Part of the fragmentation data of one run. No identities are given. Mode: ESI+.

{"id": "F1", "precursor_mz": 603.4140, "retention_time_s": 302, "m_z": [89.0590, 133.0849, 171.1371, 172.1403, 585.3839, 586.3869, 603.4136], "rel": [5, 5, 100, 9, 22, 4, 22]}

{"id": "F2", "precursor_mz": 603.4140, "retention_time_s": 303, "m_z": [89.0592, 133.0853, 171.1370, 172.1396, 585.3845, 586.3887, 603.4144], "rel": [5, 8, 100, 9, 20, 7, 22]}

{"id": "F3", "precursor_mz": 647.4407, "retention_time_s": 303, "m_z": [89.0593, 133.0842, 171.1370, 172.1411, 629.4119, 630.4156, 647.4403], "rel": [6, 8, 100, 10, 9, 4, 18]}

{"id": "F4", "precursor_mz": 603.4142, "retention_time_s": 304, "m_z": [89.0584, 133.0850, 171.1372, 172.1405, 585.3842, 586.3817, 603.4163], "rel": [5, 6, 100, 10, 15, 3, 13]}

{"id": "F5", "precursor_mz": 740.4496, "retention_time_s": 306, "m_z": [171.1385, 172.1398, 595.3378, 596.3208, 736.5025, 737.4981, 740.4506], "rel": [2, 3, 4, 1, 2, 3, 100]}

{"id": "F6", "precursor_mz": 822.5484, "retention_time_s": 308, "m_z": [117.0737, 133.0837, 171.1044, 171.1372, 172.1392, 177.1119, 215.1275, 343.1404, 491.2919, 509.2368, 511.2776, 643.9982, 820.4847, 822.5452], "rel": [3, 8, 5, 100, 6, 4, 4, 4, 4, 3, 4, 3, 5, 56]}

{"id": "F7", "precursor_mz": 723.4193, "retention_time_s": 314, "m_z": [79.0527, 204.1801, 315.2658, 346.2313, 366.9496, 392.2694, 409.1894, 411.2495, 412.1929, 412.2558, 413.2637, 423.1626, 510.7519, 567.3093, 603.2383, 662.2449, 707.2957, 719.9284, 721.2972, 721.3301, 721.4313, 721.4915], "rel": [4, 4, 5, 4, 4, 4, 5, 100, 6, 22, 5, 6, 4, 5, 4, 4, 5, 4, 4, 5, 16, 4]}

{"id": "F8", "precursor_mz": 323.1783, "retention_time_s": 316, "m_z": [123.1156, 133.1005, 149.0893, 155.0228, 191.1413, 203.1330, 235.1647, 238.0538, 263.1704, 264.1665, 264.2047, 265.1756, 269.0937, 287.1551, 301.0753, 309.0166, 321.1465, 323.1823], "rel": [16, 6, 6, 6, 5, 7, 7, 5, 6, 6, 8, 5, 6, 6, 8, 8, 4, 100]}

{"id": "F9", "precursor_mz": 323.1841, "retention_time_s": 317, "m_z": [123.1132, 137.1320, 155.0231, 161.1270, 221.2218, 263.1564, 264.2726, 265.1382, 289.1058, 321.1619, 321.2389, 323.1795], "rel": [8, 9, 8, 7, 10, 20, 7, 7, 7, 7, 7, 100]}

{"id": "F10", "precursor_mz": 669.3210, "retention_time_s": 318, "m_z": [87.0445, 89.0607, 133.0851, 137.0929, 179.1766, 182.0841, 321.1483, 323.2604, 343.1312, 354.1750, 357.1163, 357.1496, 358.1562, 359.1607, 398.1415, 489.3412, 503.3314, 609.3641, 632.3641, 638.4205, 649.1973, 669.3181], "rel": [6, 9, 6, 10, 5, 6, 9, 6, 6, 7, 16, 100, 13, 6, 6, 5, 8, 5, 6, 5, 6, 10]}

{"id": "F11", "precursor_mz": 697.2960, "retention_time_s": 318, "m_z": [124.9962, 149.1328, 152.0677, 157.0792, 168.0848, 183.0296, 190.1307, 220.0199, 318.9119, 341.2011, 411.2125, 485.5291, 515.2181, 557.2736, 577.2612, 617.3998, 620.3618, 637.2816, 638.2938, 641.6053, 694.8424, 697.3028], "rel": [7, 6, 9, 8, 6, 6, 7, 6, 7, 7, 7, 6, 6, 6, 17, 7, 6, 12, 13, 8, 7, 100]}

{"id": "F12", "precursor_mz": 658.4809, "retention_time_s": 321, "m_z": [75.0143, 81.0351, 89.0569, 90.0648, 95.0106, 111.0799, 115.0743, 117.0924, 133.0871, 161.1322, 175.1326, 185.1511, 190.1224, 233.1525, 233.1734, 335.2373, 343.1345, 347.2013, 422.4782, 425.3033, 626.4308, 656.4688], "rel": [12, 18, 23, 12, 14, 11, 23, 100, 14, 10, 56, 16, 12, 17, 30, 14, 13, 11, 12, 11, 11, 13]}

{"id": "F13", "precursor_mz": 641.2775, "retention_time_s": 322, "m_z": [129.0731, 133.0822, 133.0985, 153.1174, 185.1547, 199.1462, 200.1534, 252.1147, 259.1715, 265.1598, 330.2076, 459.2321, 461.2120, 461.2393, 521.2346, 555.3564, 579.2771, 581.2548, 582.2264, 595.8024, 639.3027, 641.2797], "rel": [8, 4, 4, 4, 10, 21, 5, 4, 6, 4, 5, 4, 5, 7, 4, 5, 14, 29, 4, 4, 58, 100]}

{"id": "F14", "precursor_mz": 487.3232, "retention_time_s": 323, "m_z": [83.0833, 121.1007, 133.0986, 175.1494, 245.2006, 247.1698, 262.1328, 293.2059, 298.8672, 305.1722, 335.0311, 353.2389, 367.2122, 383.0725, 401.1630, 411.2502, 413.2503, 419.1823, 429.2402, 454.9444, 485.3089, 487.3280], "rel": [11, 22, 10, 13, 13, 16, 10, 10, 17, 15, 10, 15, 11, 11, 12, 11, 13, 17, 10, 11, 15, 100]}

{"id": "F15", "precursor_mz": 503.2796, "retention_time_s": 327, "m_z": [81.0679, 125.1314, 131.0892, 147.1146, 171.1346, 173.1008, 175.1090, 185.1326, 187.1460, 199.1394, 208.0388, 212.1484, 247.1664, 263.2027, 265.0551, 323.1641, 325.2100, 357.1385, 399.2236, 427.2344, 483.2671, 503.2824], "rel": [5, 4, 5, 3, 7, 3, 4, 3, 8, 4, 4, 3, 13, 3, 4, 6, 3, 4, 4, 6, 5, 100]}

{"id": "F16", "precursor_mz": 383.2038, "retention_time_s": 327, "m_z": [123.0416, 125.0999, 162.9947, 201.1649, 217.1570, 222.9726, 261.0154, 263.1580, 268.1171, 319.1627, 323.1844, 338.2016, 340.9674, 381.1873, 383.2028], "rel": [6, 4, 5, 11, 6, 6, 6, 6, 5, 13, 8, 5, 7, 6, 100]}

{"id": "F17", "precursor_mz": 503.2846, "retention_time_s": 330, "m_z": [109.0941, 118.0890, 121.1011, 145.1000, 258.9688, 258.9962, 275.0629, 305.2089, 308.1894, 339.2451, 358.7337, 367.2127, 395.0964, 396.0898, 415.1197, 416.2643, 427.2232, 433.1438, 440.1568, 441.2479, 458.1625, 503.2838], "rel": [6, 6, 6, 9, 7, 6, 6, 6, 6, 8, 6, 6, 6, 6, 6, 8, 10, 6, 12, 9, 9, 100]}

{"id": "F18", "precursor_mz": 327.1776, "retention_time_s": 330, "m_z": [83.0444, 107.0872, 185.0222, 185.1171, 189.1617, 209.1834, 263.1458, 267.1877, 276.1281, 286.9163, 325.1591, 327.1797], "rel": [7, 10, 6, 9, 12, 8, 7, 8, 9, 7, 9, 100]}

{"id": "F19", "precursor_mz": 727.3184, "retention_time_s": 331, "m_z": [105.0688, 119.0818, 225.1603, 285.1873, 323.2562, 327.1734, 351.8810, 357.1460, 427.2084, 485.2471, 544.2793, 596.4276, 605.3022, 607.2727, 665.3103, 666.3167, 667.3138, 668.2999, 703.2646, 724.3742, 725.3362, 727.3223], "rel": [10, 10, 33, 12, 10, 12, 10, 11, 13, 14, 12, 14, 12, 15, 15, 18, 39, 14, 13, 11, 80, 100]}

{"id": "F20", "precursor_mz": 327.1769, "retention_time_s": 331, "m_z": [79.0479, 99.0981, 107.0842, 115.0774, 116.0337, 117.0678, 119.0850, 123.1116, 131.0838, 133.1001, 149.1232, 183.0638, 186.0246, 189.1695, 207.1747, 208.1774, 237.1288, 243.1593, 267.1992, 289.2066, 298.2907, 327.1807], "rel": [6, 10, 6, 9, 8, 7, 9, 6, 10, 6, 7, 6, 5, 7, 6, 5, 8, 7, 16, 5, 10, 100]}

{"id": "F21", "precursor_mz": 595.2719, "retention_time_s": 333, "m_z": [98.9875, 146.0963, 171.1378, 221.1353, 234.9737, 273.1808, 333.2078, 355.1782, 362.3351, 416.2070, 417.2635, 424.2817, 462.5119, 475.2360, 476.2330, 477.2448, 535.2487, 536.2507, 537.2744, 553.3536, 593.3263, 595.2791], "rel": [6, 9, 19, 8, 8, 13, 8, 9, 8, 7, 8, 7, 7, 7, 8, 12, 15, 7, 9, 10, 16, 100]}

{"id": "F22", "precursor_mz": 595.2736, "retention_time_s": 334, "m_z": [93.0697, 113.0923, 133.0841, 139.1133, 144.0772, 145.1033, 177.1120, 239.1343, 278.1811, 310.3116, 415.2115, 475.2491, 476.2315, 498.2162, 504.2818, 535.2526, 536.2390, 536.2722, 537.2313, 593.1009, 593.2928, 595.2764], "rel": [7, 9, 8, 8, 7, 9, 7, 9, 9, 8, 21, 9, 11, 12, 9, 17, 15, 8, 10, 9, 7, 100]}

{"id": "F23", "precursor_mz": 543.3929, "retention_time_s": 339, "m_z": [89.0579, 133.0851, 199.1683, 200.1724, 525.3624, 526.3678, 543.3906], "rel": [4, 5, 100, 11, 13, 5, 7]}

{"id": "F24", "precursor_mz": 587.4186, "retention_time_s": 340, "m_z": [89.0590, 133.0851, 199.1685, 200.1712, 569.3899, 570.3928, 587.4202], "rel": [4, 5, 100, 12, 18, 5, 16]}

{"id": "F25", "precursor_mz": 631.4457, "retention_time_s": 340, "m_z": [89.0591, 133.0849, 199.1686, 200.1719, 613.4156, 614.4192, 631.4457], "rel": [5, 5, 100, 15, 10, 4, 15]}

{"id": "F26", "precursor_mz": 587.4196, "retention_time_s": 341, "m_z": [89.0590, 133.0839, 199.1687, 200.1718, 569.3892, 570.3918, 587.4180], "rel": [5, 4, 100, 13, 11, 3, 10]}

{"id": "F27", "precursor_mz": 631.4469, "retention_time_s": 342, "m_z": [89.0592, 133.0851, 199.1686, 200.1727, 613.4175, 614.4248, 631.4454], "rel": [8, 5, 100, 15, 11, 3, 14]}

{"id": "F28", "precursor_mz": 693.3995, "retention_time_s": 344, "m_z": [119.0476, 163.0928, 199.1654, 202.0863, 257.1092, 263.1476, 288.0626, 330.1476, 349.1792, 351.1770, 363.1867, 363.2131, 369.2554, 371.1607, 437.2003, 627.3615, 635.3920, 636.4095, 690.4353, 691.1722, 691.4672, 693.4057], "rel": [3, 3, 3, 2, 3, 2, 2, 3, 5, 2, 3, 2, 3, 12, 3, 3, 4, 5, 2, 4, 6, 100]}

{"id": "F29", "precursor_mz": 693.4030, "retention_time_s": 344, "m_z": [81.0701, 123.1153, 180.1132, 200.1709, 224.1611, 247.2021, 307.1850, 349.1747, 350.1771, 363.1936, 364.2061, 367.2156, 371.1601, 457.2578, 526.7860, 570.6714, 585.3291, 657.3892, 689.4606, 690.4548, 691.3893, 693.4060], "rel": [5, 5, 5, 9, 5, 5, 5, 11, 6, 5, 6, 5, 29, 6, 6, 5, 5, 6, 6, 6, 6, 100]}

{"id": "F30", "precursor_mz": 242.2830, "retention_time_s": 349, "m_z": [85.0994, 155.9749, 156.9961, 200.1995, 213.9360, 242.2817], "rel": [6, 7, 7, 11, 5, 100]}

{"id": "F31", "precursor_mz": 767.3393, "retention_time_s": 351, "m_z": [143.0392, 153.1169, 158.1052, 170.1069, 178.1241, 202.0807, 277.2260, 325.2105, 335.2176, 338.2408, 348.2067, 473.0076, 587.2917, 593.6798, 647.3111, 648.1813, 707.3218, 708.3354, 709.3323, 752.1290, 765.3954, 767.3428], "rel": [8, 8, 8, 12, 8, 8, 8, 11, 8, 11, 8, 8, 8, 10, 19, 7, 31, 9, 11, 9, 8, 100]}

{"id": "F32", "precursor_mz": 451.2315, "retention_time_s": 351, "m_z": [107.0499, 112.1132, 133.0809, 142.0188, 170.1320, 188.1070, 191.1661, 198.0527, 223.1483, 281.2524, 313.2742, 314.2753, 331.1782, 333.1958, 346.1843, 385.1732, 386.9874, 391.2033, 393.2526, 436.2812, 439.1976, 451.2283], "rel": [8, 7, 6, 8, 6, 6, 6, 6, 8, 6, 100, 11, 20, 7, 11, 8, 6, 8, 6, 19, 8, 74]}

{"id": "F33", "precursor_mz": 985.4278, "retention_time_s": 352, "m_z": [203.0859, 224.1481, 228.0508, 314.1967, 321.2237, 454.2933, 682.3293, 685.3278, 687.3458, 733.8549, 805.3572, 806.3685, 850.3420, 886.5142, 924.4166, 924.9094, 925.3988, 926.3995, 927.4127, 927.4590, 983.4409, 985.4330], "rel": [10, 11, 10, 12, 11, 15, 12, 16, 13, 10, 24, 14, 10, 10, 14, 11, 29, 12, 10, 12, 31, 100]}

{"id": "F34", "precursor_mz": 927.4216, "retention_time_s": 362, "m_z": [133.1003, 171.1179, 173.1311, 195.1169, 207.1185, 225.1628, 497.2713, 505.2851, 625.3328, 627.3041, 685.3615, 687.3422, 745.3683, 807.3740, 808.3593, 808.4050, 826.5491, 865.4173, 867.4115, 868.3799, 924.5666, 925.4421], "rel": [14, 14, 14, 21, 14, 12, 12, 13, 24, 13, 13, 12, 11, 18, 15, 13, 11, 18, 39, 14, 12, 100]}

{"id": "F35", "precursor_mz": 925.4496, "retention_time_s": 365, "m_z": [195.1140, 197.1297, 201.1222, 305.2310, 365.2566, 413.9676, 426.2777, 565.3155, 626.3471, 745.3666, 747.3627, 749.4060, 807.3630, 807.4601, 865.4230, 866.4377, 867.3869, 877.8451, 921.4967, 922.0185, 923.0077, 925.4433], "rel": [8, 11, 11, 9, 12, 8, 8, 8, 13, 8, 9, 8, 11, 10, 19, 12, 11, 8, 9, 17, 10, 100]}

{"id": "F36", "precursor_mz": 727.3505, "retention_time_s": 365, "m_z": [125.0719, 155.0982, 201.1616, 229.1465, 297.2422, 297.2701, 298.1680, 366.3880, 385.1790, 386.1812, 545.3125, 607.3179, 667.3398, 668.3318, 669.3569, 711.4891, 723.9610, 724.4504, 724.7810, 725.3319, 725.3708, 727.3544], "rel": [6, 8, 12, 7, 13, 8, 7, 8, 100, 25, 6, 6, 7, 11, 7, 6, 6, 15, 8, 9, 15, 50]}

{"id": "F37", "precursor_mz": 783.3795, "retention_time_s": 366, "m_z": [171.1363, 211.1482, 214.9617, 227.1676, 414.7871, 481.2996, 483.2808, 541.3109, 543.2908, 601.3114, 604.3121, 661.3547, 663.3226, 664.3424, 721.3658, 722.3865, 723.3501, 778.5181, 779.3730, 780.3722, 781.3989, 783.3840], "rel": [12, 12, 10, 16, 16, 16, 17, 18, 11, 11, 11, 16, 13, 14, 27, 16, 42, 13, 12, 10, 93, 100]}

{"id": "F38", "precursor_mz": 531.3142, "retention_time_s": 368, "m_z": [81.0661, 88.0509, 89.0621, 109.0987, 121.0633, 121.1004, 126.0673, 133.0859, 147.1131, 155.0990, 165.0909, 166.0954, 215.1839, 227.7979, 229.1959, 286.1768, 291.2407, 359.1682, 450.0354, 451.2603, 457.3197, 531.3115], "rel": [4, 5, 11, 5, 7, 4, 4, 10, 5, 4, 12, 4, 6, 5, 5, 4, 6, 6, 6, 4, 4, 100]}

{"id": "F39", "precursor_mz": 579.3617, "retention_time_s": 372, "m_z": [85.0995, 89.0588, 121.0639, 124.0802, 127.1455, 133.0846, 144.0753, 165.0923, 177.1109, 188.1021, 210.1148, 221.1394, 232.1312, 247.2054, 291.2319, 407.2061, 451.2297, 495.2514, 571.6912, 573.3450, 577.3712, 579.3571], "rel": [21, 100, 25, 20, 25, 89, 31, 20, 62, 36, 18, 22, 23, 32, 26, 27, 24, 18, 22, 24, 19, 48]}

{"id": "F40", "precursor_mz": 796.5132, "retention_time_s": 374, "m_z": [89.0586, 133.0847, 177.1115, 227.2006, 228.2026, 595.3284, 792.5569, 793.4784, 793.9793, 794.4822, 794.9815, 796.5132], "rel": [2, 2, 1, 3, 2, 2, 2, 9, 7, 5, 2, 100]}

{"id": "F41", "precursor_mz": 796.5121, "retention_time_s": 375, "m_z": [89.0576, 227.1999, 228.2026, 595.3305, 792.5620, 793.4775, 793.9796, 794.4805, 796.5125], "rel": [1, 4, 2, 3, 2, 5, 4, 2, 100]}

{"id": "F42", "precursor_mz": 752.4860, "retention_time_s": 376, "m_z": [227.2000, 228.2028, 551.3035, 749.4498, 749.9512, 750.4568, 752.4860], "rel": [4, 2, 3, 3, 3, 2, 100]}

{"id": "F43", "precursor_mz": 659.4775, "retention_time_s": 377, "m_z": [89.0588, 133.0851, 227.2000, 228.2034, 641.4473, 642.4509, 659.4780], "rel": [5, 6, 100, 15, 9, 4, 14]}

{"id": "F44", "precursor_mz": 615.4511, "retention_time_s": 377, "m_z": [89.0590, 133.0847, 227.1999, 228.2036, 597.4206, 598.4234, 615.4504], "rel": [5, 5, 100, 15, 11, 4, 12]}

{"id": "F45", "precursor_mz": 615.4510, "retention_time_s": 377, "m_z": [89.0590, 133.0851, 177.1110, 227.1999, 228.2030, 597.4211, 598.4244, 615.4513], "rel": [6, 5, 3, 100, 15, 16, 5, 19]}

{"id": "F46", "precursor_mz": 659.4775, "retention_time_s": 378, "m_z": [89.0588, 133.0849, 227.2000, 228.2036, 641.4479, 642.4503, 659.4777], "rel": [5, 7, 100, 15, 9, 3, 15]}

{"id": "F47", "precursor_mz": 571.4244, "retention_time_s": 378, "m_z": [89.0593, 133.0851, 227.2000, 228.2036, 553.3942, 554.3989, 571.4234], "rel": [4, 3, 100, 15, 12, 4, 7]}

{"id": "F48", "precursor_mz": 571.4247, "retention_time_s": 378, "m_z": [133.0845, 227.1998, 228.2033, 553.3942, 554.3976, 571.4238], "rel": [4, 100, 15, 20, 6, 13]}

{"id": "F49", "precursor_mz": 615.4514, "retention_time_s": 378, "m_z": [89.0588, 133.0851, 227.1998, 228.2028, 597.4211, 598.4243, 615.4513], "rel": [5, 5, 100, 15, 11, 4, 14]}

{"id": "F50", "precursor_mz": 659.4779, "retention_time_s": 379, "m_z": [89.0589, 133.0849, 227.1998, 228.2030, 641.4481, 642.4526, 659.4773], "rel": [5, 6, 100, 16, 10, 3, 17]}

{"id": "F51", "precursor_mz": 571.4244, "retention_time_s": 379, "m_z": [89.0588, 133.0849, 227.1999, 228.2032, 553.3951, 554.3983, 571.4243], "rel": [3, 4, 100, 16, 14, 5, 9]}

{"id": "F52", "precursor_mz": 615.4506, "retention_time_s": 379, "m_z": [89.0587, 133.0849, 227.1998, 228.2031, 597.4213, 598.4236, 615.4518], "rel": [4, 5, 100, 16, 11, 4, 13]}

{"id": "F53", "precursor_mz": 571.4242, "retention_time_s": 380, "m_z": [89.0589, 133.0851, 227.1998, 228.2032, 553.3944, 554.3975, 571.4240], "rel": [4, 4, 100, 15, 14, 5, 9]}

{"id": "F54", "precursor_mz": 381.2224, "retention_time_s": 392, "m_z": [80.9455, 83.0094, 102.0670, 111.0710, 114.0530, 133.0841, 137.1334, 164.9361, 171.1384, 179.1783, 239.1958, 259.2105, 261.1835, 262.1760, 316.3037, 321.2104, 322.2026, 323.2541, 324.2614, 338.1977, 379.2448, 381.2239], "rel": [14, 8, 7, 7, 7, 7, 7, 7, 6, 11, 8, 8, 6, 6, 6, 14, 8, 7, 7, 6, 15, 100]}

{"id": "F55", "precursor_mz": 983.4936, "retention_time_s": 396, "m_z": [171.1257, 185.1266, 211.1489, 681.3959, 683.3802, 684.3773, 711.2023, 741.4144, 743.4031, 803.4238, 861.4682, 921.4460, 921.5123, 922.4787, 923.4608, 924.4734, 979.4880, 980.4980, 980.5961, 981.3531, 981.5046, 983.4865], "rel": [5, 7, 6, 7, 9, 7, 7, 9, 15, 8, 9, 8, 9, 8, 23, 14, 9, 10, 6, 8, 61, 100]}

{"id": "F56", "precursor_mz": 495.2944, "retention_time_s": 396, "m_z": [80.0539, 87.0411, 95.0845, 99.1138, 133.0865, 137.1351, 167.0829, 175.1301, 221.1376, 227.1989, 241.2186, 281.1342, 293.2469, 304.1718, 316.2371, 319.2349, 375.2484, 435.2693, 436.2729, 490.9813, 492.3052, 495.2957], "rel": [10, 8, 9, 8, 14, 9, 9, 12, 8, 25, 8, 11, 8, 9, 8, 8, 30, 28, 28, 9, 16, 100]}

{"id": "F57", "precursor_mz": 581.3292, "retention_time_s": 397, "m_z": [89.0585, 109.1032, 122.0625, 133.0853, 146.0939, 227.1974, 241.2146, 326.2766, 337.7222, 401.2605, 459.2847, 461.2852, 467.2163, 521.3133, 522.3119, 537.0638, 567.4016, 577.8782, 578.3165, 578.3699, 579.3425, 581.3257], "rel": [12, 6, 6, 7, 6, 13, 33, 10, 6, 17, 6, 26, 6, 31, 6, 7, 11, 13, 6, 7, 37, 100]}

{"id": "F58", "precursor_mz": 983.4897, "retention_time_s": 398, "m_z": [145.0983, 167.0807, 175.1494, 357.2019, 503.3452, 563.3340, 623.3475, 683.3773, 743.4030, 744.4106, 803.4078, 804.4277, 863.4354, 863.4794, 921.4800, 923.4639, 924.4768, 979.5057, 981.5047, 981.5856, 981.6295, 983.4798], "rel": [7, 5, 5, 5, 5, 7, 7, 11, 9, 6, 8, 5, 10, 5, 7, 11, 6, 5, 54, 7, 15, 100]}

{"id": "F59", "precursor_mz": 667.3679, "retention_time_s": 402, "m_z": [89.0606, 133.0857, 145.0993, 177.1156, 227.2003, 228.1995, 253.2165, 261.2243, 307.2667, 325.2760, 425.3072, 427.2847, 487.3024, 547.3220, 548.3223, 605.3718, 607.2957, 607.3403, 608.3475, 651.4594, 665.3845, 667.3666], "rel": [6, 9, 7, 4, 29, 10, 4, 4, 7, 14, 6, 7, 9, 21, 8, 13, 5, 22, 10, 4, 17, 100]}

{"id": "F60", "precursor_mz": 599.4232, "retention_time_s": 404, "m_z": [133.0852, 227.2000, 228.2043, 255.2328, 599.4182], "rel": [13, 100, 20, 6, 29]}

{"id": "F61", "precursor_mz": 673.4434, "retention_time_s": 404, "m_z": [89.0596, 147.1058, 177.1082, 193.1268, 203.1771, 225.8349, 227.1990, 236.1132, 242.2865, 255.2238, 258.7556, 307.2578, 309.2762, 323.2641, 370.2384, 377.2526, 550.3110, 574.3724, 670.4857, 671.5136, 671.8800, 673.4502], "rel": [4, 3, 5, 2, 2, 2, 7, 2, 3, 3, 2, 3, 2, 2, 2, 2, 2, 2, 2, 3, 2, 100]}

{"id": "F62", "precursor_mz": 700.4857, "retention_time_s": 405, "m_z": [87.0427, 135.0995, 175.1125, 213.1750, 227.2000, 228.2020, 229.2063, 255.2327, 279.8228, 285.2056, 372.7280, 435.2202, 521.3364, 577.3414, 577.9814, 653.8865, 655.3511, 697.3905, 697.4377, 698.3732, 698.4619, 700.4885], "rel": [21, 4, 4, 4, 100, 13, 7, 4, 4, 5, 4, 4, 4, 4, 4, 4, 5, 11, 14, 11, 6, 54]}

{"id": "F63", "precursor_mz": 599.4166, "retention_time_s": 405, "m_z": [227.1987, 228.2033, 255.2298, 599.4196], "rel": [100, 16, 4, 13]}

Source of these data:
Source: Homo sapiens
Instrument: maXis
Study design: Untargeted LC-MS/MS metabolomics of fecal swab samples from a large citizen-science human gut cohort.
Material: feces
Clinical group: healthy
Extract: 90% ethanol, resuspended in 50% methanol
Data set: AmericanGut3K dataset
